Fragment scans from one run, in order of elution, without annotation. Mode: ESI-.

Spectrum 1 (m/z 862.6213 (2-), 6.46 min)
- 60.9292|76
- 62.3694|27
- 65.8007|28
- 74.8396|35
- 80.9524|32
- 213.0145|100
- 264.8218|30
- 301.7096|52
- 582.2418|34
- 699.5240|32
- 702.0035|59

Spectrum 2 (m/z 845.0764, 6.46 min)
- 213.0135|11
- 215.8427|21
- 215.8676|100
- 845.0781|28

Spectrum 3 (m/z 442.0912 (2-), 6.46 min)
- 55.1166|1
- 60.9284|3
- 60.9317|3
- 64.4266|1
- 77.2246|1
- 96.9590|2
- 125.8720|2
- 127.8695|11
- 138.9394|1
- 147.5132|2
- 158.8467|2
- 159.8593|3
- 160.8416|100
- 162.8389|2
- 397.1182|4
- 407.1200|3
- 421.9953|2
- 442.0926|30

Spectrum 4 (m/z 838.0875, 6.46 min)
- 60.9244|31
- 60.9276|52
- 255.2331|62
- 272.0056|26
- 281.2512|40
- 702.3981|43
- 712.6302|22
- 769.5339|37
- 838.0870|100

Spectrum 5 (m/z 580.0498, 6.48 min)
- 216.1109|3
- 216.1375|4
- 250.8831|1
- 271.7733|1
- 347.0276|1
- 367.0358|9
- 451.5491|1
- 471.0304|1
- 491.0481|2
- 555.5261|1
- 559.0363|2
- 560.0430|2
- 580.0502|100

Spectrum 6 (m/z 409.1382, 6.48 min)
- 60.9293|3
- 71.0070|1
- 96.9588|1
- 125.8726|19
- 126.8803|49
- 128.8777|2
- 152.9957|2
- 156.8948|8
- 218.1558|2
- 253.1636|2
- 263.0416|2
- 348.9975|2
- 368.9828|2
- 374.1521|1
- 389.0013|3
- 409.1380|100

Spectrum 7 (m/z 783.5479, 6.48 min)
- 96.9592|5
- 98.8743|4
- 104.9512|4
- 127.9746|4
- 188.0252|5
- 219.0740|15
- 269.2491|100
- 513.2900|9
- 625.9729|4
- 783.5491|43

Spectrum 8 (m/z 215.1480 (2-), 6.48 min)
- 60.5767|5
- 116.9951|4
- 122.8932|5
- 125.8725|100
- 126.8800|9
- 128.9949|11
- 153.1283|6
- 157.8626|29
- 159.0422|5
- 164.9957|4
- 166.9928|16
- 167.0088|3
- 170.8699|3
- 182.8589|39
- 194.9873|31
- 195.0066|8
- 197.1181|6
- 219.0772|12

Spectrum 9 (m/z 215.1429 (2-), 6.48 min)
- 60.5757|4
- 116.9950|3
- 122.8934|6
- 125.8725|100
- 126.8806|9
- 128.9949|10
- 153.1277|5
- 157.8629|31
- 159.0418|3
- 166.9918|16
- 167.0083|4
- 170.8708|6
- 171.1026|5
- 182.8588|44
- 194.9881|33
- 195.0068|7
- 197.1181|5
- 219.0757|9

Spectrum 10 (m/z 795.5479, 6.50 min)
- 55.8905|3
- 60.9239|4
- 60.9286|4
- 281.2492|100
- 301.7100|5
- 513.2877|7
- 737.7386|4
- 795.5466|43

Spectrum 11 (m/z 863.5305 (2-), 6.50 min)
- 122.3018|10
- 170.0470|9
- 186.3242|10
- 215.5202|28
- 215.5455|100
- 306.8212|9
- 361.9125|9
- 435.0215|41
- 650.0482|20
- 693.2610|10
- 811.3461|10
- 1408.9677|13

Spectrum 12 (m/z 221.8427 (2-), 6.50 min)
- 145.8982|1
- 154.9917|1
- 161.8928|1
- 162.8386|18
- 176.8364|3
- 184.8755|1
- 186.8730|1
- 201.8788|1
- 203.8316|3
- 203.8763|1
- 204.8827|1
- 218.9010|1
- 219.8454|1
- 221.8425|100

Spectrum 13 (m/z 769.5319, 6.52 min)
- 218.0765|6
- 218.1021|13
- 255.2332|100
- 298.1668|3
- 513.2902|6
- 654.8738|3
- 769.5315|53

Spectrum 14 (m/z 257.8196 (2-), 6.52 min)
- 203.8323|2
- 215.0000|2
- 215.0266|3
- 219.8455|48
- 221.8425|100
- 257.8193|2

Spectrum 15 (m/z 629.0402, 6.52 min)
- 77.0026|1
- 218.9683|2
- 218.9941|4
- 249.3023|1
- 348.1725|1
- 360.3369|1
- 454.8654|1
- 461.0007|1
- 467.4554|1
- 609.0308|3
- 629.0394|100

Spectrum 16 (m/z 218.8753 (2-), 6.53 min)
- 60.8128|13
- 129.8667|10
- 132.9897|9
- 142.8975|8
- 157.8850|10
- 158.8929|12
- 160.8416|100
- 170.9870|18
- 174.9899|41
- 178.9923|31
- 184.8758|9
- 190.9917|18
- 198.9815|32
- 198.9998|32
- 201.8341|27
- 202.8863|9
- 215.4346|11
- 215.4591|66

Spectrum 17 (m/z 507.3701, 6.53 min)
- 63.9221|9
- 181.1592|28
- 225.1494|61
- 255.2333|100
- 329.2014|9
- 368.2599|10

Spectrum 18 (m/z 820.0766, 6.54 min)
- 103.0033|12
- 164.0371|11
- 218.1395|61
- 820.0779|100

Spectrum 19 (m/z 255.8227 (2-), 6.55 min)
- 201.8347|2
- 217.8500|2
- 219.8455|100
- 255.8229|2

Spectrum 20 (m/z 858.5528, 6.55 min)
- 60.9292|67
- 60.9323|21
- 65.9115|19
- 78.9580|33
- 267.8001|21
- 279.2333|88
- 347.2603|100
- 365.2719|40
- 449.2093|23
- 702.2067|35

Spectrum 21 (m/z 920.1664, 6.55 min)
- 79.8764|51
- 102.0923|45
- 548.6840|47
- 702.4791|98
- 920.1679|100

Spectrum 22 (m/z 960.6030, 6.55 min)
- 88.9744|41
- 327.2326|75
- 365.2699|100
- 390.7136|56
- 702.5058|98

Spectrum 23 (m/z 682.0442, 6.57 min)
- 96.0475|3
- 143.0111|17
- 213.0141|37
- 215.9399|20
- 215.9660|12
- 229.0107|5
- 239.0106|4
- 329.1957|3
- 453.0336|100
- 542.5226|3
- 650.0469|7
- 664.0563|3
- 682.0419|46

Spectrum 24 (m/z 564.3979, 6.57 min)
- 59.7938|13
- 60.7968|37
- 73.5904|12
- 80.8606|13
- 120.2090|14
- 215.5522|100
- 215.5785|74
- 229.9328|13
- 472.3367|16
- 564.3935|27

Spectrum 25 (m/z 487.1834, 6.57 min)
- 73.0398|75
- 108.0704|8
- 160.8418|11
- 173.0581|12
- 193.1662|8
- 259.1065|100
- 399.7242|9
- 487.1849|70

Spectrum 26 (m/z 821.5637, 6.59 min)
- 108.0621|4
- 164.1175|4
- 168.2101|4
- 218.9453|14
- 290.1373|4
- 307.2650|100
- 513.2890|8
- 592.1972|4
- 788.3218|4
- 821.5669|38

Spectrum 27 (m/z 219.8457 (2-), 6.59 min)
- 129.8668|1
- 160.8416|9
- 166.8661|1
- 184.8764|1
- 201.8349|3
- 201.8805|1
- 202.8869|2
- 215.5963|1
- 215.6227|1
- 219.8455|100

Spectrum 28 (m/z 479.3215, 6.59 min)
- 60.9294|16
- 67.8836|5
- 96.9592|100
- 243.7890|6
- 312.7539|6
- 391.0044|6
- 418.9873|6
- 458.9892|7
- 479.3211|94

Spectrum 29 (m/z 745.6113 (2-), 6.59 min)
- 54.3871|54
- 60.9257|100
- 62.2857|52
- 74.5159|45
- 85.8894|49
- 115.4864|54
- 176.5687|54
- 629.3190|54
- 702.4690|54

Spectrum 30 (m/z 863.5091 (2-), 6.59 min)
- 171.4475|35
- 242.5327|29
- 301.7076|80
- 367.0159|32
- 400.9559|31
- 435.0172|100
- 702.7625|39
- 1398.3492|39

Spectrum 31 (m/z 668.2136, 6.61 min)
- 60.9275|24
- 65.8972|8
- 67.9107|7
- 76.8886|8
- 103.1008|8
- 156.1092|8
- 160.8417|100
- 216.0990|9
- 301.7060|17
- 414.3972|9
- 416.0745|13
- 547.0969|8

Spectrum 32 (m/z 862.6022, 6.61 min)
- 152.0330|39
- 167.0607|40
- 213.0143|100
- 237.9705|45
- 249.1772|47
- 301.7065|97
- 455.8788|44
- 724.8438|45

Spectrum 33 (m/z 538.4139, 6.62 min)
- 55.0180|4
- 60.9306|11
- 61.9493|4
- 99.0078|100
- 165.8180|3
- 301.7087|9
- 316.1788|4

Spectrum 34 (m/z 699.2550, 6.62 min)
- 60.9271|13
- 125.8725|12
- 160.8416|100
- 241.8848|14
- 301.7059|10
- 385.8218|5
- 513.5016|6
- 699.2497|35

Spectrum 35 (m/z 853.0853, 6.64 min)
- 60.9305|11
- 69.9800|6
- 76.0861|6
- 78.9580|9
- 136.9241|8
- 152.9959|7
- 200.0058|7
- 213.0139|19
- 241.0117|8
- 269.2499|7
- 279.2342|10
- 281.2478|12
- 702.3303|7
- 853.0911|100

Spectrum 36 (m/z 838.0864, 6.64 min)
- 60.9299|73
- 87.0603|25
- 149.1262|25
- 237.8713|23
- 365.0451|23
- 702.3184|39
- 838.0800|100

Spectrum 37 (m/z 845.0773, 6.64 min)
- 60.9285|78
- 60.9315|72
- 327.2213|52
- 702.2132|100
- 845.0793|92

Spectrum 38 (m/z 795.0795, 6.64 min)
- 96.8954|3
- 96.9592|4
- 172.8378|3
- 281.2492|100
- 359.3303|3
- 489.3677|3
- 513.2910|9
- 707.1462|3
- 769.0528|3
- 795.0791|12

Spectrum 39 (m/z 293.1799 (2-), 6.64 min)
- 60.6358|1
- 62.2068|1
- 63.3177|1
- 63.3698|1
- 65.7892|1
- 92.9947|2
- 96.9592|54
- 164.8355|1
- 171.7406|1
- 202.8799|1
- 217.4491|3
- 217.4756|4
- 242.9866|1
- 252.9880|5
- 257.4542|1
- 264.9909|1
- 272.9980|5
- 293.1798|100

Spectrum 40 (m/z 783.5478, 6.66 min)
- 96.9592|5
- 149.0428|2
- 149.1256|3
- 215.1429|34
- 269.2493|100
- 465.8706|3
- 513.2916|6
- 783.5479|41

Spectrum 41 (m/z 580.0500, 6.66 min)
- 79.9372|1
- 95.9186|1
- 167.2061|1
- 181.8352|1
- 367.0356|11
- 491.0452|1
- 559.0358|2
- 560.0421|2
- 577.6436|1
- 580.0501|100

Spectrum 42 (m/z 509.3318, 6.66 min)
- 60.9286|4
- 60.9317|3
- 79.9564|90
- 80.9642|7
- 125.8727|3
- 163.0760|13
- 243.0334|13
- 342.1347|2
- 437.1710|4
- 509.3318|100

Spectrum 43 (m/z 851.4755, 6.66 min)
- 78.9582|86
- 132.1191|26
- 152.9947|50
- 231.2076|25
- 241.0119|95
- 269.2498|92
- 275.2038|55
- 277.2182|100
- 448.2490|29
- 732.7199|27
- 783.5440|61
- 851.4783|35

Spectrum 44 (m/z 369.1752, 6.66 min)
- 52.8939|3
- 69.9708|3
- 77.9205|4
- 83.0492|5
- 84.9377|9
- 90.9700|3
- 99.9250|44
- 100.9329|20
- 115.9199|23
- 116.9277|100
- 320.9963|4
- 328.9882|12
- 340.9862|5
- 348.9905|5
- 357.1794|5
- 369.1746|88

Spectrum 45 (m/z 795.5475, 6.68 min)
- 96.9592|4
- 218.8897|9
- 218.9153|7
- 238.8548|4
- 254.0912|3
- 273.0394|3
- 281.2491|100
- 337.9354|3
- 513.2883|5
- 795.5470|41

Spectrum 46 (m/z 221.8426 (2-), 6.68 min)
- 60.8006|1
- 127.8693|1
- 145.8981|1
- 154.9920|1
- 161.8938|1
- 162.8386|23
- 176.8363|2
- 184.8764|1
- 186.8727|1
- 202.8866|1
- 203.8318|2
- 203.8755|1
- 204.8831|1
- 215.5240|2
- 215.5504|1
- 219.8444|1
- 221.8425|100

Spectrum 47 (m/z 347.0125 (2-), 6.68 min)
- 55.2854|2
- 60.7487|3
- 60.7515|3
- 70.5658|2
- 73.4453|2
- 86.6870|2
- 108.5970|2
- 110.9431|2
- 115.8095|2
- 215.9095|19
- 215.9348|4
- 240.9897|4
- 258.9975|2
- 286.9933|5
- 298.9940|2
- 306.9962|7
- 327.0076|30
- 347.0122|100

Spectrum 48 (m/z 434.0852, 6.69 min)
- 162.8385|10
- 164.8357|100
- 215.8958|10
- 215.9222|9
- 327.0047|3
- 347.0115|5
- 367.0170|2
- 374.9862|2
- 414.0196|4
- 434.0866|32

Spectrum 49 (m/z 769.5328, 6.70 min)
- 60.9318|7
- 60.9351|6
- 78.9581|5
- 100.9466|3
- 215.0007|20
- 215.0270|38
- 232.9424|4
- 252.2575|4
- 255.2333|100
- 262.2273|4
- 513.2916|9
- 769.5311|44

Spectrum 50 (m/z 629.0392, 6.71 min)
- 58.9279|1
- 60.9290|2
- 60.9321|2
- 66.0060|1
- 107.9722|1
- 481.0042|2
- 521.0212|2
- 609.0349|3
- 629.0396|100

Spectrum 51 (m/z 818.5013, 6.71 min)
- 64.9376|10
- 71.8759|12
- 168.1607|11
- 218.0932|64
- 258.8822|10
- 275.2020|100
- 289.1997|11
- 660.5936|10
- 743.0385|17

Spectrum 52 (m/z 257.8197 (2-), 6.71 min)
- 201.8345|1
- 203.8315|2
- 216.9912|3
- 219.8455|46
- 221.8425|100
- 257.8199|3

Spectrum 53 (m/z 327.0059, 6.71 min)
- 184.0096|1
- 216.9638|3
- 216.9895|11
- 265.2178|2
- 265.2569|3
- 278.9868|2
- 286.9909|8
- 307.0005|22
- 327.0059|100

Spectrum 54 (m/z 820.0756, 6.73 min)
- 74.0697|11
- 218.1320|68
- 264.3318|11
- 275.2029|29
- 276.2063|30
- 820.0773|100

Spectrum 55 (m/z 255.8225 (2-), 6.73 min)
- 112.9847|1
- 201.8344|2
- 217.8499|2
- 219.8455|100
- 255.8234|2

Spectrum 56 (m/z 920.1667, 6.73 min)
- 92.0731|51
- 102.8900|48
- 376.1978|46
- 591.3088|53
- 920.1609|100

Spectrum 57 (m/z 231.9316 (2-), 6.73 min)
- 84.9378|26
- 99.9248|96
- 100.9325|32
- 115.9198|68
- 116.9277|59
- 127.8694|51
- 129.9358|29
- 142.9434|29
- 143.9514|45
- 144.9229|27
- 147.9462|15
- 157.9306|14
- 159.8595|16
- 175.9414|100
- 181.8972|13
- 186.9341|45
- 187.9418|62
- 218.6385|31

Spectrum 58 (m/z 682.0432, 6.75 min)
- 60.9257|8
- 60.9301|5
- 60.9332|5
- 143.0107|24
- 147.9988|4
- 213.0146|41
- 229.0085|4
- 239.0109|7
- 301.7065|8
- 453.0343|100
- 650.0569|9
- 682.0422|51

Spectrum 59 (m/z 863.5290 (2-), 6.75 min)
- 128.9579|20
- 148.1498|24
- 219.0623|100
- 362.5055|23
- 387.0258|24
- 435.0190|52
- 650.0545|27
- 1123.6388|25

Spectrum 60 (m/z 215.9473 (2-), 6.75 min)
- 60.2728|2
- 60.7496|3
- 61.9872|2
- 107.1935|2
- 122.8926|2
- 125.3204|2
- 125.8725|100
- 126.8809|7
- 156.8942|3
- 157.8627|25
- 164.1301|2
- 170.8710|3
- 170.8867|2
- 172.9920|3
- 180.2390|1
- 184.8576|2

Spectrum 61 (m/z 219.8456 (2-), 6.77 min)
- 129.8667|1
- 158.8859|1
- 159.8928|1
- 160.8417|13
- 166.8655|1
- 184.8755|1
- 201.8347|1
- 201.8813|1
- 202.8873|2
- 219.8455|100

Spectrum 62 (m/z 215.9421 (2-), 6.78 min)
- 58.0818|1
- 60.5790|3
- 61.9875|4
- 94.5148|1
- 97.5611|2
- 117.3090|2
- 125.8724|100
- 126.8808|10
- 140.9963|2
- 156.3893|2
- 156.8940|2
- 157.8625|32
- 170.8703|3
- 172.9929|5
- 184.8583|3
- 218.9593|3
- 218.9844|5

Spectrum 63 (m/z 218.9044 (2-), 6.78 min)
- 60.9296|11
- 61.9874|7
- 129.8665|14
- 132.9901|12
- 142.8977|8
- 157.8850|8
- 158.8921|14
- 160.8417|100
- 170.9868|17
- 174.9895|41
- 175.0379|8
- 178.9927|28
- 184.8757|9
- 190.9926|10
- 198.9816|29
- 198.9993|26
- 201.8341|21
- 201.8794|11

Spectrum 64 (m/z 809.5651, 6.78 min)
- 57.9882|13
- 138.8615|11
- 215.7710|42
- 295.2648|100
- 513.2871|12
- 630.5571|11
- 809.5627|58

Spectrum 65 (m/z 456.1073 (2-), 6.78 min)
- 59.0129|7
- 60.7657|3
- 60.7686|3
- 71.1160|2
- 71.7445|2
- 91.7379|2
- 127.8695|3
- 151.8576|2
- 152.9952|4
- 155.3287|2
- 160.8416|100
- 202.8876|3
- 215.7469|25
- 215.7675|3
- 220.8341|2
- 220.8533|11
- 421.1383|4
- 456.1059|31

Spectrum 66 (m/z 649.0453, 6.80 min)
- 60.9301|2
- 213.0140|4
- 301.7039|5
- 347.0141|3
- 367.0200|2
- 387.0244|2
- 434.9600|1
- 435.0226|19
- 521.0250|1
- 580.0485|3
- 629.0385|3
- 641.8552|1
- 649.0465|100

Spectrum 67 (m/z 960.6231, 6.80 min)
- 197.1065|22
- 265.8088|26
- 279.2327|100
- 403.8748|21
- 591.5118|20
- 653.9389|22

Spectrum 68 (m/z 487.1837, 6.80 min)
- 73.0399|58
- 85.0398|8
- 107.9932|6
- 218.9658|16
- 218.9911|20
- 259.1062|100
- 422.8125|8
- 487.1823|50

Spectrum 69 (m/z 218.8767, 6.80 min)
- 129.8667|15
- 154.9915|11
- 158.8931|13
- 159.8935|11
- 160.8415|100
- 170.9872|27
- 172.8835|11
- 174.9896|40
- 175.0364|14
- 178.9930|38
- 184.8758|15
- 190.9918|19
- 198.9811|29
- 198.9996|52
- 201.8348|33
- 202.8861|11
- 215.2117|85
- 215.2372|19

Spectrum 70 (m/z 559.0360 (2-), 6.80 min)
- 52.9348|1
- 60.8594|2
- 60.8623|2
- 68.2968|1
- 87.0464|1
- 96.9594|2
- 98.0568|1
- 130.5982|1
- 131.4775|1
- 201.6548|1
- 215.2106|23
- 294.0724|2
- 326.5742|1
- 471.0326|1
- 509.4080|2
- 539.0286|2
- 559.0361|100

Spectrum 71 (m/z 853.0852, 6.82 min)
- 60.9281|14
- 213.0144|18
- 269.2507|8
- 279.2316|9
- 347.2593|7
- 429.5058|7
- 531.6560|6
- 701.6855|11
- 770.2689|6
- 853.0912|100

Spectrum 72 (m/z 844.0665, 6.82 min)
- 60.9296|100
- 301.7093|80
- 418.2007|38
- 439.2701|40
- 488.0014|39
- 510.9978|41
- 521.2697|47
- 537.1209|36
- 701.7546|82

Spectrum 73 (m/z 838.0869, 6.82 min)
- 60.9279|48
- 60.9309|44
- 100.9050|25
- 227.2300|31
- 301.7106|57
- 701.4378|48
- 838.0806|100

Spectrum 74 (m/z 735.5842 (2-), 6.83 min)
- 54.1339|28
- 60.9274|80
- 74.2789|27
- 119.6881|31
- 301.7020|100
- 740.5577|28

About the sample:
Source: Danio rerio
Instrument: Thermo Q Exactive HF-X Orbitrap
Preparation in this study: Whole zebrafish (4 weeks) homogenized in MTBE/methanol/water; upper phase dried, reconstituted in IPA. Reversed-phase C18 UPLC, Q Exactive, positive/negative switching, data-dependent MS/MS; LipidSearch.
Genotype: tango2 mutant
Method: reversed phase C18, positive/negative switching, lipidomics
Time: 4 weeks
Material: muscle
This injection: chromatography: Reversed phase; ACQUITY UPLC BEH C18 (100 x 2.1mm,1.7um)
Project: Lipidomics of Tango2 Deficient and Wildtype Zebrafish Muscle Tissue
